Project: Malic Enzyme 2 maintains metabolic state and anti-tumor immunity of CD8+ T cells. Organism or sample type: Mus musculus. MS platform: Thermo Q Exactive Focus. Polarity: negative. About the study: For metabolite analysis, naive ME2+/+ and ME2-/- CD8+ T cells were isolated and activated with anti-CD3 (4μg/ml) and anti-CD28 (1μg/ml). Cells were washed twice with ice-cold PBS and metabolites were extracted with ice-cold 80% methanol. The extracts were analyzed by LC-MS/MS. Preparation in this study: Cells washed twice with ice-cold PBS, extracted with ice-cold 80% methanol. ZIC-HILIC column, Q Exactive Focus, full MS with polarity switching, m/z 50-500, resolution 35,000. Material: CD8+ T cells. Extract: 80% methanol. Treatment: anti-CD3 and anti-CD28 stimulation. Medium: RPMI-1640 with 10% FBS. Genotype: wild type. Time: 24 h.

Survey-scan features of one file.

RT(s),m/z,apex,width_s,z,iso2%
1334,75.009,1.5e6,9,-,-
1334,98.025,9.1e5,4,-,-
1334,85.004,8.0e5,62,-,-
1334,111.020,2.6e5,154,-,-
1335,171.103,6.3e5,6,-,-
1336,76.970,1.7e6,12,-,-
1336,115.040,8.6e5,5,-,-
1336,201.021,2.2e5,36,-,-
1336,194.982,2.0e5,5,-,-
1339,155.002,9.5e5,5,1,-
1341,174.955,3.9e5,6,-,-
1342,75.009,1.4e6,6,-,-
1342,121.030,1.0e6,17,-,-
1342,155.002,9.9e5,8,-,-
1342,73.030,5.3e5,18,-,-
1342,194.982,1.7e5,10,-,-
1342,270.926,1.5e5,312,-,-
1343,171.139,9.0e5,70,-,-
1343,194.940,1.5e5,14,-,-
1344,76.970,1.6e6,4,-,-
1344,176.984,5.5e5,13,-,-
1344,179.038,3.2e5,26,-,-
1345,202.027,6.0e5,58,-,-
1347,154.948,2.1e6,15,-,-
1348,75.009,1.3e6,14,-,-
1348,121.030,1.0e6,19,-,-
1351,138.020,5.0e5,48,-,-
1352,98.025,9.0e5,23,-,-
1352,179.038,2.7e5,6,-,-
1353,115.040,8.9e5,6,-,-
1353,129.056,5.0e5,155,-,-
1354,73.030,4.7e5,5,-,-
1354,174.955,4.2e5,19,-,-
1355,194.982,1.7e5,26,-,-
1356,76.970,1.9e6,15,-,-
1356,155.002,1.0e6,10,-,-
1356,176.984,6.1e5,18,-,-
1357,96.970,8.8e5,11,-,-
1357,171.103,7.0e5,19,-,-
1357,173.958,6.6e5,27,-,-
